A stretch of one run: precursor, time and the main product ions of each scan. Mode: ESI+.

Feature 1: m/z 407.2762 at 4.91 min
# mz,RA
149.056,4.1
233.025,3.9
289.148,4.7
305.148,3.8
309.175,5.2
311.181,4.3
320.712,3.8
325.227,4.8
326.235,10.9
358.180,3.8
365.181,4.9
375.221,4.5
387.203,5.3
407.276,100.0

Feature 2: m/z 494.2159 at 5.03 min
# mz,RA
278.210,9.8
281.046,9.7
288.926,8.1
290.052,7.0
325.239,6.7
326.227,6.6
339.158,7.7
378.100,8.4
424.716,7.2
435.274,7.0
447.178,7.3
466.232,8.7
492.215,100.0
494.217,81.9

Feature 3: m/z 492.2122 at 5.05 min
# mz,RA
166.037,5.4
191.101,6.1
192.114,5.0
201.087,5.1
241.106,4.9
278.209,5.5
305.708,5.1
326.990,5.1
331.162,6.5
378.108,4.9
409.147,6.1
448.990,5.6
490.235,8.6
492.214,100.0

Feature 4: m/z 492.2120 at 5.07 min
# mz,RA
147.086,2.7
188.071,2.7
210.030,2.7
213.077,2.6
216.064,3.0
244.092,4.1
245.031,3.0
278.204,3.1
320.064,2.6
322.066,2.7
476.213,3.4
489.247,2.7
490.278,3.6
492.212,100.0

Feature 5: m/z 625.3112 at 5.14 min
# mz,RA
151.037,10.6
152.042,6.9
165.054,6.3
221.149,4.3
307.183,4.6
316.133,5.0
320.655,4.6
325.200,80.4
325.235,100.0
326.204,9.5
326.239,15.5
347.153,5.1
349.162,7.3
625.311,13.6

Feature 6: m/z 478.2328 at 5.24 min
# mz,RA
263.066,6.8
276.077,5.1
278.207,4.9
304.068,23.4
306.069,9.6
307.069,5.6
426.262,4.9
428.201,10.7
430.216,4.8
432.229,13.0
460.225,8.8
462.219,4.7
476.218,5.6
478.233,100.0

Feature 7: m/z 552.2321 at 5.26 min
# mz,RA
214.083,4.2
244.060,4.0
337.069,11.4
339.070,7.5
369.051,6.6
378.071,10.1
379.081,4.4
380.066,5.3
502.195,5.6
503.200,4.3
534.224,10.7
535.228,5.7
550.193,5.3
552.232,100.0

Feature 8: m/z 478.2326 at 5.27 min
# mz,RA
214.082,8.1
263.073,8.5
304.071,41.4
305.071,16.4
306.070,9.2
309.171,7.1
426.262,10.0
427.261,8.5
428.197,7.1
430.210,10.2
460.218,17.5
461.227,11.3
476.212,7.1
478.232,100.0

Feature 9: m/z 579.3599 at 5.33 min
# mz,RA
279.193,38.7
280.198,6.8
301.175,12.7
307.190,4.6
309.183,5.9
310.180,5.1
321.128,5.0
321.182,5.1
325.198,33.8
325.235,100.0
326.206,7.1
326.238,18.3
577.326,6.3
579.360,7.8

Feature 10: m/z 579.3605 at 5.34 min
# mz,RA
151.036,5.1
279.193,22.6
280.198,10.9
301.176,17.4
302.179,6.5
309.186,12.6
310.186,5.7
325.199,37.8
325.236,100.0
326.201,4.7
326.238,9.4
557.381,5.2
577.339,4.8
579.360,16.7

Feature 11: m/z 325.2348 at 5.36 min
# mz,RA
95.079,3.7
136.085,4.2
151.040,3.9
163.150,3.8
175.148,4.1
192.002,3.7
192.068,3.8
193.090,3.8
224.017,4.2
251.809,4.7
274.239,4.6
321.258,4.6
323.218,5.7
325.237,100.0

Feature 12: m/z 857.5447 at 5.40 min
# mz,RA
295.159,6.5
301.176,100.0
302.181,16.6
313.167,6.0
579.356,13.9
580.355,4.7
597.402,13.2
598.408,9.6
599.407,5.1
857.547,39.9

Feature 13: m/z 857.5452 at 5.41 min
# mz,RA
295.160,8.3
297.175,4.4
301.176,100.0
302.178,22.7
579.361,10.1
597.403,11.5
598.403,12.2
857.546,29.5

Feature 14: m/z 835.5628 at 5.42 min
# mz,RA
301.176,100.0
302.178,16.5
579.361,70.4
580.362,19.8

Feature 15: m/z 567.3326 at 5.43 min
# mz,RA
279.104,33.4
279.192,13.5
280.105,17.2
294.212,16.1
297.114,37.4
298.117,15.1
301.177,14.5
311.132,19.5
329.141,32.9
342.147,22.9
502.274,15.7
535.305,36.8
536.313,17.7
567.335,100.0

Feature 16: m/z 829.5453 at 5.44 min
# mz,RA
301.176,80.1
302.106,4.2
302.178,18.7
303.189,4.7
557.379,12.9
573.342,100.0
574.346,30.6
575.349,6.3
579.363,19.0

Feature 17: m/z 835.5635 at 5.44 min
# mz,RA
301.175,100.0
302.177,21.8
579.360,60.7
580.364,24.0
581.367,7.6

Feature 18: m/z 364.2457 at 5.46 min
# mz,RA
123.052,6.9
149.025,5.6
149.096,9.6
165.094,6.1
203.075,5.4
208.079,5.5
219.100,9.7
277.218,5.5
279.194,7.1
298.102,5.3
321.124,7.9
361.235,8.3
362.242,8.6
364.246,100.0

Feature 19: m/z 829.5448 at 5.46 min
# mz,RA
301.175,53.7
302.178,8.8
557.374,10.6
571.403,4.1
573.342,100.0
573.411,6.8
574.347,23.4
575.357,12.8
579.359,17.7
591.365,4.4

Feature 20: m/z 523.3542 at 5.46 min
# mz,RA
190.121,15.9
207.176,30.9
225.184,29.5
246.183,14.1
253.220,15.2
321.251,26.7
359.267,17.1
373.289,17.5
374.281,16.2
439.258,21.5
520.247,16.2
521.244,42.7
521.309,18.2
523.354,100.0

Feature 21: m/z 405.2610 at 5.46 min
# mz,RA
100.055,5.5
111.039,5.1
150.056,5.1
187.073,4.9
223.100,5.4
235.089,5.3
236.158,5.2
239.213,6.5
251.136,5.1
263.128,8.6
287.163,4.9
293.206,9.9
321.143,5.6
405.260,100.0

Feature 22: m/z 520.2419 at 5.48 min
# mz,RA
162.088,22.0
190.121,23.1
262.217,22.0
263.128,19.6
263.220,16.8
266.104,16.0
279.192,26.2
321.247,32.5
359.273,24.2
373.280,22.3
422.205,17.1
517.334,17.4
518.311,19.3
520.244,100.0

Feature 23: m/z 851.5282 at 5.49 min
# mz,RA
295.157,36.5
296.166,14.7
301.176,100.0
302.180,21.2
313.169,16.0
551.362,16.7
552.366,13.2
565.373,22.4
573.345,43.2
574.344,30.8
579.360,22.4
580.366,12.4
597.401,62.8
851.524,35.5

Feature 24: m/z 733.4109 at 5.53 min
# mz,RA
129.075,7.0
225.063,6.6
289.176,38.8
307.187,15.0
313.170,9.1
361.238,12.1
405.219,7.9
423.229,6.7
457.213,6.6
465.240,8.8
481.173,6.5
494.334,7.3
697.293,8.1
733.413,100.0

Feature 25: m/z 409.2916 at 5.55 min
# mz,RA
122.915,7.1
281.137,41.3
282.146,16.0
295.160,13.2
296.167,9.5
301.175,8.4
311.237,7.1
313.165,8.3
315.175,10.4
406.273,11.8
407.215,8.9
407.249,9.5
407.277,22.9
409.293,100.0

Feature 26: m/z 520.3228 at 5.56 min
# mz,RA
151.097,43.1
162.092,53.0
206.146,42.5
246.182,55.2
253.155,35.9
262.219,51.9
276.232,39.8
279.196,38.7
321.251,97.2
359.263,61.9
373.282,59.1
374.290,50.3
375.302,39.8
439.254,100.0

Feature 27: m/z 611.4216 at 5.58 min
# mz,RA
157.166,10.4
265.122,15.4
290.205,10.0
295.157,12.5
301.176,23.1
313.166,14.3
318.208,12.5
325.241,12.0
339.251,100.0
340.250,42.8
341.254,19.5
357.204,17.4
483.730,10.6
611.421,20.4

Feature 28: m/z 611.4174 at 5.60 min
# mz,RA
263.133,7.6
279.191,11.1
281.139,9.9
282.203,7.5
288.682,7.3
293.135,6.4
295.160,9.5
317.042,7.3
339.251,100.0
340.257,27.0
353.185,8.5
357.202,9.2
361.127,6.8
611.424,14.4

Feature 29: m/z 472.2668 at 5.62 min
# mz,RA
154.852,4.0
171.042,4.0
210.087,3.7
216.067,5.3
217.045,27.2
218.056,4.3
257.862,3.6
290.171,3.8
346.215,3.9
361.425,3.6
365.188,3.7
419.104,4.4
427.240,4.0
472.267,100.0

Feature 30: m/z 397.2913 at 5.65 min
# mz,RA
105.072,10.3
137.045,8.7
160.076,8.7
169.084,8.2
181.058,9.0
183.118,8.7
185.083,9.3
197.112,9.1
283.186,10.1
299.160,11.9
301.178,8.2
310.123,8.2
319.217,8.3
397.292,100.0

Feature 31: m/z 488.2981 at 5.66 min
# mz,RA
136.078,9.3
159.083,7.7
177.112,9.5
233.098,7.8
295.264,8.0
307.209,8.3
362.721,8.0
389.097,8.3
400.729,7.7
409.256,8.3
446.292,9.6
447.241,7.8
482.896,8.4
488.300,100.0

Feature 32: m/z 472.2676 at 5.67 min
# mz,RA
217.047,10.6
218.052,1.1
234.062,0.6
268.078,0.6
279.198,0.9
301.173,0.5
335.252,0.6
439.246,0.5
441.239,0.8
470.291,0.6
472.268,100.0

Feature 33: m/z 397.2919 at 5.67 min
# mz,RA
143.085,8.5
183.111,6.6
253.181,7.6
254.186,19.5
261.090,8.0
269.175,10.5
276.904,7.9
283.186,10.4
301.174,10.0
305.252,8.0
317.207,13.7
376.210,6.5
395.278,7.7
397.292,100.0

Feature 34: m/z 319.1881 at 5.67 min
# mz,RA
50.925,8.8
155.073,10.7
163.065,8.7
187.092,9.8
193.082,9.7
217.197,9.3
224.216,13.2
233.116,21.2
235.212,9.0
279.195,11.0
280.198,10.0
304.165,10.2
313.209,8.8
317.208,100.0

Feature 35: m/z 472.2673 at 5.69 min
# mz,RA
155.026,0.8
217.048,18.3
218.051,2.6
219.055,0.9
232.117,0.8
246.107,0.8
278.206,1.6
295.162,2.2
361.202,0.8
362.675,0.8
402.262,2.7
415.133,0.9
438.242,1.0
472.268,100.0

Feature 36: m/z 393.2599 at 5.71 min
# mz,RA
152.116,17.2
211.138,22.8
225.143,19.6
279.194,100.0
280.198,25.4
283.187,28.7
286.171,17.5
293.210,25.4
294.228,31.9
295.188,61.4
308.158,17.2
354.191,17.5
379.283,20.5
393.258,64.6

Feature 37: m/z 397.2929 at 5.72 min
# mz,RA
98.035,3.7
113.021,8.9
225.147,2.4
253.180,3.5
254.185,8.7
255.188,2.6
269.173,4.5
283.187,6.6
295.188,14.5
296.192,4.8
317.206,3.2
323.220,2.5
379.282,9.9
397.292,100.0

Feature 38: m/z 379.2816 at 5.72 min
# mz,RA
122.060,8.9
213.097,9.4
252.785,11.7
262.133,9.7
263.131,31.7
279.194,100.0
280.197,11.9
281.142,15.4
295.160,17.7
301.172,11.3
313.171,32.0
325.200,9.2
341.168,9.6
379.281,71.7

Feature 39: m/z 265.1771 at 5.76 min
# mz,RA
141.093,6.7
151.109,6.4
153.082,6.0
159.085,7.5
189.164,10.9
207.133,9.6
207.174,6.6
214.176,6.0
222.115,12.2
223.204,6.0
231.124,7.2
242.217,6.8
263.125,10.8
265.179,100.0

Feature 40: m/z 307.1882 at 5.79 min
# mz,RA
98.975,8.6
142.085,7.6
176.073,8.0
189.084,7.3
194.058,8.7
231.121,7.6
240.051,9.7
263.148,9.1
264.143,7.4
270.216,7.4
277.085,8.0
290.293,8.2
305.167,12.8
307.188,100.0

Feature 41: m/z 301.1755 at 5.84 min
# mz,RA
86.056,7.7
123.047,8.8
133.100,6.4
143.144,9.6
145.065,9.0
175.039,6.3
213.057,8.5
235.156,10.9
262.146,6.9
263.129,6.6
281.145,7.6
283.750,8.8
286.182,8.0
301.177,100.0

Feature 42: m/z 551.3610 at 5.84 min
# mz,RA
248.993,6.8
263.133,27.2
269.141,10.0
279.193,28.4
281.141,15.2
282.148,10.0
295.159,33.4
296.166,7.7
299.156,8.0
313.171,41.2
314.168,9.1
331.178,8.5
548.324,9.3
551.362,100.0

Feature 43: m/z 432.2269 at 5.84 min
# mz,RA
130.076,3.5
147.119,3.3
194.188,4.5
225.081,3.8
233.067,3.3
286.158,4.0
368.702,3.5
377.338,4.2
383.699,4.6
394.173,4.0
397.233,3.8
429.317,4.0
430.255,3.3
432.227,100.0

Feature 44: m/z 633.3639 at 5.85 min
# mz,RA
116.090,3.8
292.167,4.2
301.126,4.4
301.170,4.1
331.176,7.2
341.235,4.1
369.178,4.0
389.225,9.4
412.102,3.7
544.320,8.0
546.320,5.6
573.342,4.8
630.368,4.0
633.366,100.0

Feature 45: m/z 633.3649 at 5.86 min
# mz,RA
236.101,4.8
280.138,5.7
290.208,4.6
305.193,5.9
361.173,5.6
377.272,4.8
389.217,6.1
391.231,6.0
504.259,7.5
544.320,7.7
545.333,6.2
546.326,7.7
573.346,5.7
633.366,100.0

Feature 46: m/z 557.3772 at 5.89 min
# mz,RA
133.105,7.3
145.065,7.7
180.839,7.2
207.185,7.8
213.042,7.2
276.192,7.3
277.179,8.5
297.947,9.2
301.177,100.0
302.177,10.8
330.996,10.5
477.101,7.3
550.151,7.5
555.363,10.7

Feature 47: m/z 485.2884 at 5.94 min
# mz,RA
212.094,52.0
214.048,58.8
232.092,71.6
233.076,100.0
278.211,51.0
295.151,52.0
313.156,58.8
352.041,46.1
424.183,53.9
427.284,51.0
437.187,56.9
441.904,48.0
454.237,48.0
470.289,55.9

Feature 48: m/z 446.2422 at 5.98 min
# mz,RA
173.078,6.8
193.092,6.7
213.115,7.9
313.660,6.4
342.249,7.5
350.684,6.6
412.814,7.1
413.230,7.4
416.351,7.9
420.217,7.8
443.289,7.8
444.224,18.6
444.274,9.5
446.244,100.0

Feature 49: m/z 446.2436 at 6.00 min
# mz,RA
112.126,3.2
156.038,2.7
181.042,4.1
217.116,2.7
244.978,2.7
303.090,2.9
305.117,2.6
335.135,2.9
343.123,2.8
406.182,2.8
410.271,2.9
428.307,3.3
444.233,4.2
446.243,100.0

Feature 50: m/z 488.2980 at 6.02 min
# mz,RA
224.204,2.9
232.093,3.4
233.078,5.3
234.083,4.2
278.210,3.7
365.156,3.0
424.183,2.9
426.260,20.5
427.263,5.5
454.255,3.2
455.748,3.3
485.788,6.1
486.281,36.8
488.298,100.0

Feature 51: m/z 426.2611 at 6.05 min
# mz,RA
153.087,9.9
196.087,14.6
197.071,31.7
198.086,15.7
199.070,34.9
214.097,12.7
288.922,18.7
387.274,12.2
392.236,59.0
393.240,30.0
394.233,28.0
395.235,9.9
424.263,20.1
426.262,100.0

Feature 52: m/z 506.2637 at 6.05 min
# mz,RA
122.160,6.2
175.113,6.4
193.114,6.5
220.226,6.4
278.150,6.6
306.204,6.6
368.202,6.4
371.221,7.0
399.199,6.3
445.367,6.5
448.130,6.5
503.332,6.4
504.273,32.8
506.265,100.0

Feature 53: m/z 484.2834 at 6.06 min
# mz,RA
78.932,36.5
150.096,60.7
151.075,35.9
198.037,40.7
246.089,46.9
279.034,35.2
426.264,35.9
452.254,100.0
453.257,44.8
454.253,44.1
481.271,40.0
482.180,78.6
482.285,37.2
484.289,57.9

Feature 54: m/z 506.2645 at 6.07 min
# mz,RA
98.029,4.8
165.094,4.9
166.084,8.9
225.182,5.0
242.121,4.8
276.157,5.8
371.164,6.7
386.101,5.0
437.145,8.3
438.123,5.1
439.159,8.4
442.248,5.1
504.277,56.2
506.265,100.0

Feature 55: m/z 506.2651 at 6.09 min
# mz,RA
160.935,5.1
193.111,4.6
197.033,5.0
259.177,4.6
348.080,4.7
371.169,4.8
429.078,6.3
443.223,4.5
465.811,4.7
488.301,5.1
496.575,4.9
502.794,5.9
504.274,56.9
506.265,100.0

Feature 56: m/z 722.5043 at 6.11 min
# mz,RA
199.060,42.8
201.165,53.1
259.133,58.2
262.059,45.9
301.174,45.9
333.131,55.1
463.546,59.2
488.301,44.9
580.910,51.0
585.047,43.9
644.313,44.9
719.242,58.2
719.381,53.1
722.508,100.0

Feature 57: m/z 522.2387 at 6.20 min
# mz,RA
45.924,5.8
107.085,6.0
149.062,6.6
166.134,5.9
206.109,6.8
209.036,6.6
262.148,8.2
312.180,6.0
340.180,8.4
362.202,6.4
461.266,6.0
478.209,13.4
520.243,18.2
522.240,100.0

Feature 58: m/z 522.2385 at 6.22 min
# mz,RA
161.019,6.2
205.126,8.6
285.033,6.0
312.183,10.8
326.200,7.7
340.180,11.6
390.210,6.2
404.313,8.6
464.281,6.8
478.205,11.7
481.741,7.8
482.240,9.3
520.249,8.1
522.241,100.0

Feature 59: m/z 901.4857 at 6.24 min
# mz,RA
462.242,100.0
463.244,24.3
464.239,28.6
465.239,6.4

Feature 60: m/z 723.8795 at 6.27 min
# mz,RA
166.091,8.6
246.091,7.7
440.249,7.4
448.309,12.3
481.255,8.1
485.292,8.0
486.257,13.3
503.257,100.0
503.760,35.1
504.258,59.4
504.758,29.9
505.256,21.4
506.253,10.0
522.222,7.5

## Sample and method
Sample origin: Cyanobacteria
Instrument: maXis
Study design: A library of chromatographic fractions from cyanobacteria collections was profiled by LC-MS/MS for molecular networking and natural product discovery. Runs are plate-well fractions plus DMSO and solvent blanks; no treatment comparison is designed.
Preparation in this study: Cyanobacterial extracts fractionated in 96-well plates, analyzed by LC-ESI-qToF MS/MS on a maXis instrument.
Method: LC-ESI-qToF MS/MS, maXis
Project: Cyanobacteria
